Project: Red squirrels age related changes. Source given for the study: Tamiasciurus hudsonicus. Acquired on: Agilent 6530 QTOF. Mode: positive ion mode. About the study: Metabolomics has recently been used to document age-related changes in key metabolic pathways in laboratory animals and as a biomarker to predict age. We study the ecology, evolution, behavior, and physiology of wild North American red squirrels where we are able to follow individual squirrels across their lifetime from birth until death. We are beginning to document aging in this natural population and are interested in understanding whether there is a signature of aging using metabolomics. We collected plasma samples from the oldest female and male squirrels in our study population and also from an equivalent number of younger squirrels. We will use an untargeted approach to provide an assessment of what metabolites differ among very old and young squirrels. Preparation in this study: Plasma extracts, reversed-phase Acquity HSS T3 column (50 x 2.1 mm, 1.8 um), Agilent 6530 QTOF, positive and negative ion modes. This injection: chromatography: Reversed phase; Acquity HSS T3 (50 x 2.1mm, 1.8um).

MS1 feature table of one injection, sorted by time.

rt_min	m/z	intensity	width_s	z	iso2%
23.28	182.968	4.4e3	3	-	-
23.28	478.335	4.0e3	3	-	-
23.28	169.983	4.0e3	3	-	-
23.28	495.209	3.5e3	3	-	-
23.28	501.389	3.2e3	3	1	-
23.29	186.980	1.5e4	3	-	-
23.29	671.572	1.1e4	3	-	-
23.29	601.483	8.5e3	3	-	-
23.29	525.392	8.3e3	3	1	-
23.29	173.960	6.3e3	3	-	-
23.29	921.749	4.9e3	3	-	-
23.29	159.982	4.0e3	3	-	-
23.29	494.221	3.1e3	3	-	-
23.31	805.772	1.4e4	4	-	-
23.31	607.404	1.2e4	3	-	-
23.31	648.678	1.2e4	2	-	-
23.31	430.848	1.0e4	4	2	-
23.31	621.655	9.4e3	3	1	-
23.31	818.785	8.3e3	4	-	-
23.31	669.663	7.6e3	3	-	-
23.31	605.388	6.4e3	4	-	-
23.31	618.631	6.4e3	4	-	-
23.31	586.417	6.0e3	5	-	-
23.31	493.324	5.1e3	4	-	-
23.31	580.584	4.5e3	3	-	-
23.31	576.610	4.2e3	4	-	-
23.31	349.307	3.7e3	2	-	-
23.31	433.356	3.2e3	5	-	-
23.32	836.773	9.5e3	4	-	-
23.32	839.793	6.2e3	4	-	-
23.32	173.974	5.4e3	4	-	-
23.32	547.562	5.1e3	4	1	-
23.32	603.644	4.8e3	4	-	-
23.32	464.475	3.9e3	4	-	-
23.32	138.976	3.1e3	4	-	-
23.32	762.715	3.1e3	4	-	-
23.33	782.778	1.6e4	4	1	20
23.33	840.801	6.9e3	4	1	-
23.33	167.030	3.8e3	2	-	-
23.33	878.769	3.6e3	4	-	-
23.33	842.820	3.6e3	3	-	-
23.33	893.742	3.5e3	4	1	-
23.33	501.504	3.5e3	4	-	-
23.33	582.546	3.3e3	4	-	-
23.33	919.995	3.2e3	4	1	-
23.33	843.835	3.1e3	4	-	-
23.34	145.960	1.8e4	4	1	-
23.34	418.843	1.7e4	4	2	-
23.34	599.612	1.4e4	4	-	-
23.34	141.000	1.3e4	4	-	-
23.34	419.849	1.1e4	4	-	-
23.34	74.088	7.0e3	4	-	-
23.34	875.029	6.2e3	4	-	-
23.34	875.995	5.2e3	4	-	-
23.34	182.985	4.9e3	4	-	-
23.34	159.992	4.8e3	4	-	-
23.34	891.956	4.7e3	4	1	-
23.34	880.783	4.3e3	3	-	-
23.34	853.956	3.7e3	4	-	-
23.34	897.010	3.5e3	4	-	-
23.34	524.491	3.5e3	3	-	-
23.34	917.974	3.4e3	4	-	-
23.34	539.532	3.3e3	3	-	-
23.35	877.972	2.0e4	5	1	-
23.35	367.331	1.9e4	4	1	-
23.35	186.998	1.6e4	4	-	-
23.35	99.965	1.5e4	4	-	-
23.35	901.983	1.4e4	4	1	-
23.35	590.597	1.2e4	3	1	-
23.35	573.588	1.1e4	4	1	-
23.35	141.965	1.1e4	4	-	-
23.35	345.342	9.6e3	3	-	-
23.35	174.971	5.5e3	4	-	-
23.35	922.271	5.0e3	4	-	-
23.35	613.588	4.3e3	4	-	-
23.35	907.011	3.8e3	4	1	-
23.35	569.556	3.2e3	4	-	-
23.35	186.005	3.1e3	4	-	-
23.37	343.261	1.1e4	3	-	-
23.37	840.572	7.1e3	6	-	-
23.37	180.117	7.0e3	3	-	-
23.37	686.451	4.2e3	3	-	-
23.37	459.347	4.2e3	3	-	-
23.37	708.469	3.4e3	3	-	-
23.37	830.557	3.3e3	5	-	-
23.38	816.575	1.4e4	6	1	-
23.38	419.764	1.3e4	6	2	-
23.38	642.425	8.5e3	3	2	-
23.38	431.767	7.6e3	6	-	-
23.38	664.439	6.1e3	4	-	-
23.38	149.023	4.8e3	6	-	-
23.38	393.296	3.9e3	6	-	-
23.38	478.335	3.4e3	4	-	-
23.39	453.335	1.6e4	6	1	-
23.39	419.266	8.8e3	5	-	-
23.39	620.911	6.9e3	3	-	-
23.40	780.555	1.9e4	6	1	-
23.40	369.353	1.8e4	6	1	-
23.40	758.570	1.2e4	4	1	21
23.40	290.238	1.1e4	3	2	-
23.40	271.263	9.8e3	3	-	-
23.40	695.510	8.1e3	4	1	20
23.40	356.242	6.0e3	4	2	-
23.40	196.135	5.5e3	4	-	-
23.40	310.751	5.2e3	3	-	-
23.40	293.244	4.2e3	4	-	-
23.40	595.919	3.8e3	3	-	-
23.40	281.247	3.2e3	6	-	-
23.40	617.930	3.2e3	3	-	-
23.40	390.782	3.1e3	5	-	-
23.40	155.111	1.0e4	3	2	-
23.40	576.886	7.4e3	4	-	-
23.40	598.901	6.5e3	4	-	-
23.40	807.573	5.2e3	6	-	-
23.40	573.904	3.9e3	4	-	-
23.41	719.572	9.6e3	3	1	-
23.41	772.550	7.4e3	6	1	-
23.41	788.580	5.8e3	5	1	25
23.42	554.373	1.2e4	3	2	-
23.42	551.894	4.1e3	3	-	-
23.43	441.299	1.8e4	4	-	-
23.43	532.361	1.3e4	3	2	-
23.43	834.593	5.7e3	3	1	-
23.43	997.705	4.9e3	3	1	-
23.43	810.572	3.9e3	6	1	-
23.43	611.424	3.7e3	3	2	-
23.43	776.575	3.2e3	6	-	-
23.44	782.570	2.3e4	6	1	-
23.44	806.571	1.1e4	6	-	-
23.44	856.579	8.9e3	3	-	-
23.44	510.849	8.1e3	2	-	-
23.44	905.753	6.7e3	3	-	-
23.44	836.559	6.5e3	3	-	-
23.44	527.408	6.1e3	6	1	-
23.44	142.990	5.3e3	6	-	-
23.44	507.866	4.9e3	2	-	-
23.44	746.519	4.7e3	3	-	-
23.44	615.453	4.6e3	3	1	-
23.46	844.783	2.0e4	2	1	-
23.46	782.779	1.8e4	7	-	-
23.46	418.844	1.4e4	3	-	-
23.46	653.639	6.1e3	11	-	-
23.46	878.750	3.7e3	3	-	-
23.46	493.322	3.2e3	11	-	-
23.47	597.595	1.0e4	7	1	-
23.47	575.608	6.1e3	11	-	-
23.47	169.995	5.9e3	4	-	-
23.47	427.838	5.5e3	2	-	-
23.47	579.608	4.7e3	4	-	-
23.47	683.689	4.1e3	3	-	-
23.48	661.694	1.5e4	4	1	-
23.48	760.786	5.5e3	4	1	-
23.48	777.780	5.3e3	4	-	-
23.48	430.852	3.5e3	5	-	-
23.49	441.391	2.3e4	5	1	6
23.49	803.778	1.0e4	5	-	-
23.49	814.787	7.3e3	3	-	-
23.49	722.704	4.9e3	11	1	-
23.49	733.736	4.6e3	4	1	-
23.49	691.713	3.9e3	3	-	-
23.50	188.647	1.7e4	4	2	-
23.50	168.128	1.5e4	4	2	-
23.50	369.421	1.5e4	11	1	-
23.50	816.800	1.4e4	5	1	-
23.50	316.305	6.3e3	3	2	-
23.50	689.698	5.4e3	4	-	-
23.50	74.088	5.2e3	11	-	-
23.50	167.023	4.5e3	4	-	-
23.50	319.314	4.1e3	3	-	-
23.50	301.190	3.5e3	6	-	-
23.50	764.743	3.3e3	8	-	-
23.50	149.029	3.1e3	11	-	-
23.50	393.375	3.1e3	9	-	-
23.51	808.803	1.7e4	10	1	-
23.51	882.839	1.0e4	3	1	-
23.51	860.846	6.8e3	4	1	-
23.51	699.723	5.4e3	6	1	37
23.51	831.799	4.7e3	11	-	-
23.51	457.463	4.5e3	4	-	-
23.51	590.596	4.4e3	4	-	-
23.52	453.431	1.9e4	6	1	18
23.52	369.346	1.0e4	2	-	-
23.52	577.624	7.9e3	9	1	-
23.52	748.726	7.7e3	7	1	-
23.52	347.358	7.1e3	3	-	-
23.52	838.793	5.9e3	8	1	-
23.52	645.650	4.6e3	3	1	-
23.52	591.602	4.0e3	7	-	-
23.53	806.786	1.4e4	11	-	-
23.53	629.628	1.1e4	4	1	22
23.53	882.989	5.5e3	11	1	-
23.53	279.273	4.2e3	11	-	-
23.53	431.443	4.1e3	6	-	-
23.53	640.605	3.5e3	6	2	-
23.53	496.451	3.4e3	9	1	-
23.54	601.628	1.0e4	9	1	-
23.54	182.985	6.2e3	11	-	-
23.54	615.603	6.2e3	7	-	-
23.54	553.556	4.9e3	9	-	-
23.54	923.014	4.9e3	12	-	-
